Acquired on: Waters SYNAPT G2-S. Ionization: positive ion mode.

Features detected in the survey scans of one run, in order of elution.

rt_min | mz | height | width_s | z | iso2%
12.07 | 184.930 | 3.6e2 | 21 | - | -
12.07 | 202.940 | 3.6e2 | 7 | - | -
12.07 | 198.910 | 3.3e2 | 7 | - | -
12.07 | 216.871 | 3.3e2 | 11 | - | -
12.07 | 182.961 | 3.2e2 | 8 | - | -
12.07 | 280.871 | 3.0e2 | 7 | - | -
12.07 | 258.884 | 2.8e2 | 6 | - | -
12.07 | 258.864 | 2.5e2 | 11 | - | -
12.07 | 104.963 | 2.2e2 | 10 | - | -
12.07 | 174.900 | 2.2e2 | 23 | - | -
12.07 | 262.861 | 2.1e2 | 13 | - | -
12.07 | 220.935 | 2.0e2 | 23 | - | -
12.07 | 215.901 | 1.7e2 | 8 | - | -
12.07 | 214.894 | 1.6e2 | 10 | - | -
12.07 | 274.854 | 1.5e2 | 10 | - | -
12.09 | 298.835 | 3.9e2 | 27 | - | -
12.09 | 130.966 | 3.1e2 | 16 | - | -
12.09 | 262.877 | 2.7e2 | 21 | - | -
12.09 | 254.867 | 2.7e2 | 16 | - | -
12.09 | 246.902 | 2.1e2 | 7 | - | -
12.09 | 130.983 | 2.0e2 | 8 | - | -
12.09 | 100.932 | 1.9e2 | 18 | - | -
12.09 | 156.974 | 1.8e2 | 5 | - | -
12.09 | 154.941 | 1.8e2 | 13 | - | -
12.09 | 100.957 | 1.6e2 | 11 | - | -
12.09 | 117.959 | 1.4e2 | 20 | - | -
12.09 | 250.892 | 1.3e2 | 11 | - | -
12.09 | 214.940 | 9.9e1 | 5 | - | -
12.09 | 208.958 | 9.5e1 | 23 | - | -
12.09 | 306.877 | 8.1e1 | 8 | - | -
12.11 | 102.947 | 2.4e2 | 4 | - | -
12.11 | 195.875 | 1.4e2 | 39 | - | -
12.11 | 100.112 | 1.2e2 | 17 | - | -
12.11 | 220.111 | 1.2e2 | 7 | - | -
12.11 | 146.904 | 1.2e2 | 12 | - | -
12.13 | 299.293 | 4.2e2 | 15 | - | -
12.13 | 179.063 | 3.9e2 | 37 | - | -
12.14 | 191.143 | 3.6e2 | 12 | - | -
12.16 | 162.969 | 4.1e2 | 10 | - | -
12.16 | 276.872 | 3.9e2 | 5 | - | -
12.16 | 260.877 | 2.5e2 | 16 | - | -
12.16 | 176.946 | 2.4e2 | 10 | - | -
12.16 | 290.851 | 1.8e2 | 28 | - | -
12.16 | 263.874 | 1.4e2 | 13 | - | -
12.16 | 161.869 | 1.0e2 | 17 | - | -
12.16 | 125.961 | 8.4e1 | 6 | - | -
12.18 | 155.974 | 4.2e2 | 10 | - | -
12.18 | 226.892 | 3.9e2 | 29 | - | -
12.18 | 232.883 | 3.2e2 | 34 | - | -
12.18 | 108.958 | 3.0e2 | 6 | - | -
12.18 | 259.871 | 2.8e2 | 22 | - | -
12.18 | 162.878 | 2.6e2 | 12 | - | -
12.18 | 195.930 | 2.5e2 | 15 | - | -
12.18 | 140.961 | 2.3e2 | 8 | - | -
12.18 | 222.113 | 1.8e2 | 10 | - | -
12.18 | 274.878 | 1.7e2 | 12 | - | -
12.18 | 159.946 | 1.6e2 | 8 | - | -
12.18 | 214.891 | 1.4e2 | 5 | - | -
12.18 | 138.971 | 1.4e2 | 13 | - | -
12.18 | 186.897 | 1.3e2 | 12 | - | -
12.18 | 276.895 | 1.2e2 | 5 | - | -
12.19 | 224.926 | 4.3e2 | 52 | - | -
12.19 | 111.968 | 3.4e2 | 21 | - | -
12.19 | 228.893 | 3.2e2 | 24 | - | -
12.19 | 287.887 | 2.9e2 | 19 | - | -
12.19 | 234.882 | 2.2e2 | 14 | - | -
12.19 | 265.874 | 2.1e2 | 9 | - | -
12.19 | 170.866 | 1.9e2 | 18 | - | -
12.19 | 174.971 | 1.8e2 | 19 | - | -
12.19 | 194.954 | 1.8e2 | 9 | - | -
12.19 | 290.795 | 1.6e2 | 28 | - | -
12.19 | 212.937 | 1.5e2 | 17 | - | -
12.19 | 206.887 | 1.5e2 | 18 | - | -
12.19 | 240.889 | 1.4e2 | 13 | - | -
12.19 | 237.944 | 1.4e2 | 10 | - | -
12.19 | 176.984 | 1.2e2 | 23 | - | -
12.19 | 200.979 | 1.2e2 | 8 | - | -
12.22 | 195.119 | 1.5e2 | 15 | - | -
12.22 | 350.872 | 1.0e2 | 8 | - | -
12.24 | 278.887 | 3.9e2 | 20 | - | -
12.24 | 203.904 | 3.8e2 | 16 | - | -
12.24 | 171.099 | 1.4e2 | 6 | - | -
12.24 | 186.184 | 9.1e1 | 6 | - | -
12.26 | 231.897 | 3.1e2 | 31 | - | -
12.26 | 194.933 | 2.4e2 | 8 | - | -
12.26 | 219.869 | 2.3e2 | 30 | - | -
12.26 | 204.945 | 2.1e2 | 19 | - | -
12.26 | 208.913 | 1.8e2 | 11 | - | -
12.26 | 262.893 | 1.7e2 | 7 | - | -
12.26 | 260.899 | 1.7e2 | 13 | - | -
12.26 | 220.905 | 1.7e2 | 8 | - | -
12.26 | 138.964 | 1.5e2 | 8 | - | -
12.26 | 177.865 | 1.5e2 | 17 | - | -
12.26 | 266.910 | 1.4e2 | 7 | - | -
12.26 | 215.930 | 1.1e2 | 7 | - | -
12.26 | 270.885 | 1.0e2 | 8 | - | -
12.26 | 123.055 | 8.8e1 | 6 | - | -
12.27 | 127.979 | 3.5e2 | 10 | - | -
12.27 | 118.943 | 3.2e2 | 9 | - | -
12.27 | 292.886 | 2.8e2 | 10 | - | -
12.27 | 258.885 | 2.7e2 | 10 | - | -
12.27 | 192.940 | 2.6e2 | 18 | - | -
12.27 | 122.973 | 2.2e2 | 7 | - | -
12.27 | 166.945 | 2.1e2 | 22 | - | -
12.27 | 280.833 | 2.0e2 | 12 | - | -
12.27 | 194.940 | 1.5e2 | 9 | - | -
12.27 | 246.883 | 1.2e2 | 12 | - | -
12.27 | 189.865 | 1.1e2 | 8 | - | -
12.29 | 245.865 | 3.8e2 | 37 | - | -
12.29 | 320.862 | 1.8e2 | 27 | - | -
12.29 | 180.909 | 1.7e2 | 17 | - | -
12.29 | 266.887 | 1.6e2 | 9 | - | -
12.29 | 200.879 | 1.5e2 | 18 | - | -
12.29 | 156.962 | 1.3e2 | 18 | - | -
12.31 | 203.143 | 1.6e2 | 12 | - | -
12.31 | 134.060 | 1.4e2 | 18 | - | -
12.31 | 372.102 | 1.3e2 | 9 | - | -
12.32 | 191.143 | 3.4e2 | 5 | - | -
12.32 | 279.158 | 1.4e2 | 11 | - | -
12.32 | 173.096 | 1.4e2 | 7 | - | -
12.32 | 169.088 | 1.3e2 | 7 | - | -
12.32 | 298.081 | 1.3e2 | 7 | - | -
12.32 | 357.067 | 1.2e2 | 7 | - | -
12.32 | 213.160 | 1.1e2 | 12 | - | -
12.32 | 145.065 | 8.0e1 | 13 | - | -
12.34 | 252.872 | 1.7e2 | 7 | - | -
12.34 | 192.979 | 1.2e2 | 49 | - | -
12.34 | 182.913 | 1.2e2 | 7 | - | -
12.34 | 167.939 | 1.2e2 | 11 | - | -
12.34 | 190.987 | 8.1e1 | 12 | - | -
12.34 | 201.044 | 7.9e1 | 17 | - | -
12.37 | 232.884 | 2.8e2 | 14 | - | -
12.37 | 274.879 | 2.6e2 | 16 | - | -
12.37 | 254.868 | 2.5e2 | 25 | - | -
12.37 | 122.019 | 2.1e2 | 44 | - | -
12.37 | 311.853 | 1.4e2 | 7 | - | -
12.37 | 210.950 | 1.4e2 | 16 | - | -
12.37 | 172.952 | 1.4e2 | 12 | - | -
12.37 | 294.848 | 1.3e2 | 13 | - | -
12.37 | 102.948 | 1.2e2 | 34 | - | -
12.39 | 130.032 | 1.4e2 | 7 | - | -
12.39 | 202.078 | 1.3e2 | 7 | - | -
12.39 | 260.874 | 1.2e2 | 17 | - | -
12.39 | 221.154 | 1.1e2 | 7 | - | -
12.39 | 284.294 | 1.1e2 | 7 | - | -
12.40 | 145.101 | 2.1e2 | 12 | - | -
12.40 | 266.149 | 1.5e2 | 18 | - | -
12.42 | 283.048 | 2.4e2 | 18 | - | -
12.42 | 277.076 | 1.6e2 | 7 | - | -
12.42 | 260.883 | 1.1e2 | 16 | - | -
12.44 | 272.879 | 3.5e2 | 15 | - | -
12.44 | 118.979 | 1.4e2 | 13 | - | -
12.44 | 179.880 | 1.3e2 | 38 | - | -
12.44 | 140.952 | 1.2e2 | 11 | - | -
12.44 | 210.971 | 1.0e2 | 8 | - | -
12.45 | 198.909 | 3.6e2 | 29 | - | -
12.45 | 188.988 | 3.0e2 | 30 | - | -
12.45 | 129.979 | 3.0e2 | 8 | - | -
12.45 | 194.925 | 2.9e2 | 24 | - | -
12.45 | 170.978 | 2.0e2 | 34 | - | -
12.45 | 258.864 | 1.7e2 | 26 | - | -
12.45 | 259.871 | 1.6e2 | 11 | - | -
12.45 | 226.924 | 1.6e2 | 11 | - | -
12.45 | 158.972 | 1.4e2 | 12 | - | -
12.45 | 279.833 | 1.4e2 | 9 | - | -
12.45 | 318.870 | 1.4e2 | 11 | - | -
12.45 | 276.838 | 1.3e2 | 12 | - | -
12.45 | 220.904 | 1.2e2 | 6 | - | -
12.45 | 156.889 | 9.8e1 | 8 | - | -
12.45 | 166.928 | 9.5e1 | 12 | - | -
12.47 | 182.962 | 3.2e2 | 22 | - | -
12.47 | 140.962 | 3.0e2 | 14 | - | -
12.47 | 263.874 | 1.8e2 | 7 | - | -
12.47 | 204.888 | 1.2e2 | 8 | - | -
12.47 | 190.962 | 9.0e1 | 8 | - | -
12.51 | 306.884 | 2.2e2 | 5 | - | -
12.51 | 273.878 | 1.3e2 | 11 | - | -
12.51 | 286.280 | 9.1e1 | 7 | - | -
12.53 | 241.884 | 3.2e2 | 15 | - | -
12.53 | 413.264 | 2.3e2 | 7 | - | -
12.53 | 116.963 | 1.8e2 | 21 | - | -
12.53 | 216.919 | 1.7e2 | 7 | - | -
12.53 | 262.894 | 1.6e2 | 8 | - | -
12.53 | 190.964 | 1.5e2 | 10 | - | -
12.53 | 228.873 | 1.5e2 | 17 | - | -
12.53 | 130.981 | 1.4e2 | 19 | - | -
12.53 | 259.884 | 1.2e2 | 14 | - | -
12.53 | 308.863 | 9.7e1 | 8 | - | -
12.55 | 134.942 | 4.3e2 | 19 | - | -
12.55 | 247.864 | 3.6e2 | 24 | - | -
12.55 | 195.929 | 2.7e2 | 27 | - | -
12.55 | 262.858 | 2.4e2 | 11 | - | -
12.55 | 174.985 | 2.3e2 | 16 | - | -
12.55 | 220.935 | 2.2e2 | 10 | - | -
12.55 | 228.946 | 1.7e2 | 7 | - | -
12.55 | 212.934 | 1.3e2 | 11 | - | -
12.55 | 280.838 | 1.3e2 | 6 | - | -
12.55 | 198.898 | 1.2e2 | 13 | - | -
12.55 | 164.127 | 1.2e2 | 11 | - | -
12.55 | 280.888 | 1.2e2 | 8 | - | -
